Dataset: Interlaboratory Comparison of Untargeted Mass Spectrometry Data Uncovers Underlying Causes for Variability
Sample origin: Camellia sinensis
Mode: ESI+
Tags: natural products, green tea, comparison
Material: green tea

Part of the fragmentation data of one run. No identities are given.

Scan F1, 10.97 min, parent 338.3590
MAIN PEAKS [> 15 %] | 256.2642; 257.2673
OTHER PEAKS [≤ 15 %] | 298.3134; 321.3180; 256.3103; 83.0861; 303.3069; 258.2722

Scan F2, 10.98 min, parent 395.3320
MAIN PEAKS [> 15 %] | 357.1487; 199.0715; 299.1621; 83.0867; 358.1488; 354.3726

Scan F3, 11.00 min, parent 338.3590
MAIN PEAKS [> 15 %] | 256.2636; 257.2681
OTHER PEAKS [≤ 15 %] | 321.3139; 298.3112; 303.3036; 83.0865; 97.1015; 95.0865; 163.1473; 135.1177; 121.1013; 149.1325; 111.1181; 109.1012; 128.1070; 81.0698; 123.1170; 304.3079

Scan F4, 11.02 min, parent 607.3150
MAIN PEAKS [> 15 %] | 355.0717; 547.2678; 551.3279; 495.2640; 221.0834; 281.0518; 548.2691; 283.2643
OTHER PEAKS [≤ 15 %] | 547.2245; 356.0679; 552.3309; 311.2927; 496.2715

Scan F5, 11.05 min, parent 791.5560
MAIN PEAKS [> 15 %] | 613.4841; 535.2859

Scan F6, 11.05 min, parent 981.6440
MAIN PEAKS [> 15 %] | 981.6101
OTHER PEAKS [≤ 15 %] | 980.5961; 981.7104; 981.5068

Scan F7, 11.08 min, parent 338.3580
MAIN PEAKS [> 15 %] | 321.3148; 256.2632; 303.3035; 97.1017; 83.0861; 135.1166; 111.1177; 149.1328; 95.0861; 114.0921; 322.3192; 109.1016; 128.1074; 81.0693; 69.0696; 304.3082; 123.1169; 125.1332

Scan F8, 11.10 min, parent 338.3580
MAIN PEAKS [> 15 %] | 321.3146; 303.3047; 97.1018; 111.1174; 83.0858; 135.1177; 149.1331; 256.2631; 95.0859; 114.0921; 109.1014; 322.3187; 304.3078; 121.1017; 128.1078; 81.0703; 163.1483; 100.0766

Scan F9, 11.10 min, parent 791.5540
MAIN PEAKS [> 15 %] | 535.2914

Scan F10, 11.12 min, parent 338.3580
MAIN PEAKS [> 15 %] | 321.3151; 303.3048; 97.1016; 83.0860; 111.1175; 135.1175; 149.1332; 95.0860; 322.3191; 109.1016; 114.0918; 304.3080; 121.1016; 128.1076; 81.0702; 163.1485; 69.0699; 123.1174

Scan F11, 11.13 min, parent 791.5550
MAIN PEAKS [> 15 %] | 613.4829; 535.2856; 311.2950

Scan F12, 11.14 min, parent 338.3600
MAIN PEAKS [> 15 %] | 321.3153; 303.3047; 97.1018; 83.0859; 135.1176; 111.1174; 322.3188; 149.1330; 95.0860; 109.1018; 114.0919; 304.3077; 121.1017; 128.1075; 81.0701; 163.1487; 69.0700; 123.1175

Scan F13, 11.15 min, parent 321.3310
MAIN PEAKS [> 15 %] | 303.3043; 97.1017; 83.0858; 95.0857; 111.1172; 109.1018; 135.1174; 281.0513; 81.0706; 284.2942; 69.0703; 123.1172; 121.1007; 304.3089; 149.1328; 137.1319
OTHER PEAKS [≤ 15 %] | 125.1326; 163.1485

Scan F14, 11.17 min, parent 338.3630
MAIN PEAKS [> 15 %] | 321.3156; 303.3047; 97.1017; 83.0858; 135.1175; 111.1174; 149.1331; 95.0862; 322.3189; 114.0918; 109.1018; 128.1078; 304.3081; 121.1016; 81.0703; 163.1485; 69.0700; 123.1173

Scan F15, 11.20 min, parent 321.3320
MAIN PEAKS [> 15 %] | 284.2941; 281.0510; 303.3057; 97.1017; 111.1176; 95.0858; 282.0479; 83.0861; 81.0703; 123.1171; 109.1026
OTHER PEAKS [≤ 15 %] | 149.1334; 135.1169; 121.1006; 69.0697; 304.3089; 265.0219; 283.0491

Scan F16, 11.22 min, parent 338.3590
MAIN PEAKS [> 15 %] | 321.3153; 303.3041; 97.1015; 83.0860; 135.1176; 111.1176; 95.0861; 114.0916; 149.1329; 322.3176; 109.1018; 256.2636; 121.1016; 304.3073; 128.1077; 163.1482; 81.0702; 69.0699

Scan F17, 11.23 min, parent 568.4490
MAIN PEAKS [> 15 %] | 338.2607; 476.3650; 145.1012; 119.0844; 197.1331; 430.3218; 339.2636; 477.3646; 147.1178; 175.1477; 133.1024; 121.1004; 187.1478; 135.1175; 185.1329; 209.1319; 159.1157; 171.1174

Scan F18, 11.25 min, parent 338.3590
MAIN PEAKS [> 15 %] | 321.3159; 303.3049; 97.1019; 83.0860; 111.1176; 256.2632; 135.1173; 149.1335; 95.0858; 114.0919; 322.3191; 109.1016; 128.1076; 163.1495; 304.3075; 121.1020; 81.0706; 69.0695

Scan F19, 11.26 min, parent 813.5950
MAIN PEAKS [> 15 %] | 535.2687; 536.2748; 534.2618

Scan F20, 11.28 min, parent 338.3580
MAIN PEAKS [> 15 %] | 321.3150; 303.3045; 97.1016; 83.0857; 111.1178; 135.1173; 95.0859; 149.1331; 322.3188; 256.2629; 114.0917; 109.1017; 128.1078; 163.1491; 121.1017; 81.0702; 304.3083; 69.0698

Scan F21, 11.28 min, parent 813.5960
MAIN PEAKS [> 15 %] | 535.2697; 536.2739; 534.2603

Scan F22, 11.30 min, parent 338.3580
MAIN PEAKS [> 15 %] | 321.3149; 303.3050; 97.1017; 83.0858; 111.1172; 135.1174; 109.1019; 149.1332; 256.2638; 322.3186; 114.0918; 95.0867; 128.1073; 81.0704; 304.3070; 121.1019; 123.1181; 69.0703

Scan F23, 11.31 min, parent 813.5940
MAIN PEAKS [> 15 %] | 535.2683; 536.2719; 534.2617
OTHER PEAKS [≤ 15 %] | 537.2666

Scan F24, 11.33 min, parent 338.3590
MAIN PEAKS [> 15 %] | 321.3152; 303.3048; 256.2640; 97.1016; 83.0860; 111.1179; 135.1168; 149.1332; 322.3188; 95.0862; 109.1017; 128.1073; 121.1025; 69.0702; 123.1177; 114.0925; 81.0709; 304.3077

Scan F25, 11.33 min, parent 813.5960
MAIN PEAKS [> 15 %] | 535.2703; 536.2729; 534.2609

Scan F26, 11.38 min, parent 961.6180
MAIN PEAKS [> 15 %] | 281.0510; 429.0892; 355.0699

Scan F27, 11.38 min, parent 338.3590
MAIN PEAKS [> 15 %] | 321.3154; 303.3047; 256.2646; 97.1013; 83.0859; 135.1169; 111.1171; 128.1072; 149.1327; 322.3190; 114.0923; 109.1009; 123.1161; 95.0856; 69.0696; 121.1022; 163.1483; 304.3113

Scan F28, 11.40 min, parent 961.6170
MAIN PEAKS [> 15 %] | 281.0510; 429.0875; 355.0684; 503.1100

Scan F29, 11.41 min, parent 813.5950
MAIN PEAKS [> 15 %] | 535.2699; 536.2739; 534.2629
OTHER PEAKS [≤ 15 %] | 537.2770

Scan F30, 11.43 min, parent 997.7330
MAIN PEAKS [> 15 %] | 997.7000
OTHER PEAKS [≤ 15 %] | 997.7922; 997.6169; 997.5800

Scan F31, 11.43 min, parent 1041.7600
MAIN PEAKS [> 15 %] | 1041.7251
OTHER PEAKS [≤ 15 %] | 1041.8228; 1041.6317

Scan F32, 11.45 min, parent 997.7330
MAIN PEAKS [> 15 %] | 997.6996
OTHER PEAKS [≤ 15 %] | 997.7964; 997.6081

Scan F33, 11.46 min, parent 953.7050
MAIN PEAKS [> 15 %] | 953.6737
OTHER PEAKS [≤ 15 %] | 953.7679; 953.5809

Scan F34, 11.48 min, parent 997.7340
MAIN PEAKS [> 15 %] | 997.6988
OTHER PEAKS [≤ 15 %] | 997.8010; 997.5984

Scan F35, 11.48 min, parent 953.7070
MAIN PEAKS [> 15 %] | 953.6730
OTHER PEAKS [≤ 15 %] | 953.7711; 953.5686

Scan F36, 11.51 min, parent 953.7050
MAIN PEAKS [> 15 %] | 953.6726
OTHER PEAKS [≤ 15 %] | 953.7734; 954.0902; 953.5017; 953.5718

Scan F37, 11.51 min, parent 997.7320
MAIN PEAKS [> 15 %] | 911.6519

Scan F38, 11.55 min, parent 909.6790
MAIN PEAKS [> 15 %] | 909.6481
OTHER PEAKS [≤ 15 %] | 909.7449; 909.5485

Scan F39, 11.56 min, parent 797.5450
MAIN PEAKS [> 15 %] | 519.2938; 133.0872; 89.0604; 177.1128; 520.2965

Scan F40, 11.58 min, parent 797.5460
MAIN PEAKS [> 15 %] | 519.2931; 184.0733; 778.5377; 779.5408; 520.2946

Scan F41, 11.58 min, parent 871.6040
MAIN PEAKS [> 15 %] | 853.4482; 593.2748; 854.4535; 594.2780; 855.4523; 627.4545; 335.2578; 837.4704; 611.4659; 592.2679; 533.2577
OTHER PEAKS [≤ 15 %] | 613.4793; 609.4522; 579.2852; 645.4634; 628.4594; 838.4814; 595.2784

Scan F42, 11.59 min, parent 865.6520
MAIN PEAKS [> 15 %] | 488.7787; 589.4742; 587.4665; 604.4644; 472.8109; 607.4500; 184.0717; 474.8148; 670.1035; 643.4480; 622.6235; 614.6176; 620.1181; 275.2089; 575.1049

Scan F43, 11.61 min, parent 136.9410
MAIN PEAKS [> 15 %] | 98.9848; 80.9738
OTHER PEAKS [≤ 15 %] | 98.9615; 99.0122

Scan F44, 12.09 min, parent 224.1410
MAIN PEAKS [> 15 %] | 165.0551; 93.0706; 121.0656
OTHER PEAKS [≤ 15 %] | 167.9123; 97.9681; 166.0597; 168.9457; 79.0550; 141.9594; 153.9135; 101.9492; 185.9029; 169.9073; 168.9545; 165.9117; 138.9705; 119.0498; 144.9198

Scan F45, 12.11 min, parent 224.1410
MAIN PEAKS [> 15 %] | 165.0548; 93.0705; 121.0659; 167.9113
OTHER PEAKS [≤ 15 %] | 166.0595; 97.9685; 79.0543; 168.9468; 153.9127; 165.9121; 119.0478; 141.9594; 58.0659; 169.9052; 140.9551; 122.0690; 182.9637; 101.9508

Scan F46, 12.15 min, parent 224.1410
MAIN PEAKS [> 15 %] | 165.0550; 93.0706; 121.0654
OTHER PEAKS [≤ 15 %] | 167.9113; 166.0584; 79.0538; 97.9693; 153.9136; 119.0489; 168.9489; 185.9017; 165.9123; 141.9605; 137.9640; 136.9311; 140.9555; 122.0681; 91.0549

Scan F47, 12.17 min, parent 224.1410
MAIN PEAKS [> 15 %] | 165.0550; 93.0701; 121.0661; 167.9132
OTHER PEAKS [≤ 15 %] | 79.0541; 166.0587; 97.9691; 168.9499; 165.9105; 101.9489; 185.9040; 169.9057; 153.9109; 60.0798; 122.0675; 208.9395; 141.9545; 167.9239

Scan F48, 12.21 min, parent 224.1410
MAIN PEAKS [> 15 %] | 165.0545; 121.0660; 93.0700
OTHER PEAKS [≤ 15 %] | 167.9129; 166.0582; 79.0546; 168.9487; 165.9126; 185.9022; 97.9690; 119.0514; 153.9108; 138.9706; 141.9343; 122.0707; 91.0540; 101.9506; 94.0768

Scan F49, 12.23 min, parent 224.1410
MAIN PEAKS [> 15 %] | 165.0552; 121.0656; 93.0702
OTHER PEAKS [≤ 15 %] | 167.9122; 166.0565; 79.0544; 165.9119; 153.9130; 185.9010; 97.9706; 58.0664; 141.9601; 169.9073; 168.9489; 94.0737; 113.9594; 91.0547; 101.9512

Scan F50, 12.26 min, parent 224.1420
MAIN PEAKS [> 15 %] | 165.0549; 93.0706; 121.0651
OTHER PEAKS [≤ 15 %] | 167.9125; 166.0585; 165.9123; 97.9696; 168.9487; 79.0544; 58.0657; 153.9100; 149.9084; 141.9591; 169.9051; 60.0802; 119.0509; 94.0695; 101.9494

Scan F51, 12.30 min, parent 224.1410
MAIN PEAKS [> 15 %] | 165.0557; 93.0695; 121.0655
OTHER PEAKS [≤ 15 %] | 166.0576; 167.9113; 79.0544; 137.9641; 165.9125; 60.0798; 185.9032; 97.9691; 168.9499; 119.0513; 101.9495; 153.9113; 169.9069; 58.0650; 182.9639

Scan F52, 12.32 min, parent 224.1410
MAIN PEAKS [> 15 %] | 165.0547; 93.0695; 121.0650
OTHER PEAKS [≤ 15 %] | 166.0572; 167.9110; 79.0551; 165.9122; 97.9677; 122.0698; 119.0511; 185.9029; 141.9586; 58.0658; 60.0801; 168.9482; 101.9504; 123.0746; 165.9218

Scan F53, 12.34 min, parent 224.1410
MAIN PEAKS [> 15 %] | 165.0553; 93.0703; 121.0655
OTHER PEAKS [≤ 15 %] | 167.9120; 166.0578; 79.0551; 165.9132; 97.9696; 185.9034; 58.0659; 119.0477; 60.0822; 153.9078; 154.9138; 149.9053; 94.0729; 141.9596; 169.9124

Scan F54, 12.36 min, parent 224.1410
MAIN PEAKS [> 15 %] | 165.0550; 93.0708; 121.0653
OTHER PEAKS [≤ 15 %] | 167.9114; 166.0591; 79.0553; 153.9133; 165.9138; 97.9680; 138.9731; 168.9483; 60.0799; 149.8998; 185.9003; 91.0535; 101.9505; 119.0485; 145.9305

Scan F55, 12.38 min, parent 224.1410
MAIN PEAKS [> 15 %] | 165.0551; 93.0700; 121.0659
OTHER PEAKS [≤ 15 %] | 166.0580; 97.9688; 79.0533; 165.9120; 167.9182; 153.9133; 185.9013; 119.0529; 60.0819; 169.9059; 167.9080; 58.0655; 91.0542; 119.0443; 94.0739

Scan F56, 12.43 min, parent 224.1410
MAIN PEAKS [> 15 %] | 165.0552; 121.0653; 93.0705
OTHER PEAKS [≤ 15 %] | 166.0602; 167.9126; 97.9683; 119.0493; 79.0547; 165.9107; 101.9488; 58.0646; 141.9577; 168.9481; 94.0731; 182.9604; 60.0805; 153.9120; 122.0679

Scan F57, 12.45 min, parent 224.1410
MAIN PEAKS [> 15 %] | 165.0553; 93.0701; 121.0651
OTHER PEAKS [≤ 15 %] | 79.0559; 97.9699; 167.9125; 166.0582; 141.9586; 168.9498; 101.9497; 58.0646; 165.9097; 91.0567; 94.0740; 169.9055; 140.9568; 119.0512; 185.9012

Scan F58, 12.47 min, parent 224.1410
MAIN PEAKS [> 15 %] | 165.0553; 93.0702; 121.0649
OTHER PEAKS [≤ 15 %] | 167.9113; 97.9692; 166.0565; 91.0533; 165.9118; 119.0510; 168.9432; 141.9585; 101.9477; 169.9077; 149.9027; 153.9117; 79.0536; 58.0651; 94.0743

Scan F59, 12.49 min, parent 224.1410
MAIN PEAKS [> 15 %] | 165.0553; 121.0651; 93.0706
OTHER PEAKS [≤ 15 %] | 166.0577; 97.9696; 79.0559; 141.9591; 167.9189; 165.9113; 91.0547; 137.9610; 167.9066; 101.9503; 168.9478; 119.0496; 58.0637; 60.0812; 77.0397

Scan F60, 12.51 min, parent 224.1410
MAIN PEAKS [> 15 %] | 165.0554; 93.0697; 121.0647
OTHER PEAKS [≤ 15 %] | 166.0583; 97.9692; 167.9118; 79.0543; 141.9604; 119.0497; 60.0811; 182.9599; 137.9648; 165.9140; 58.0648; 101.9511; 113.9607; 145.9306; 153.9093
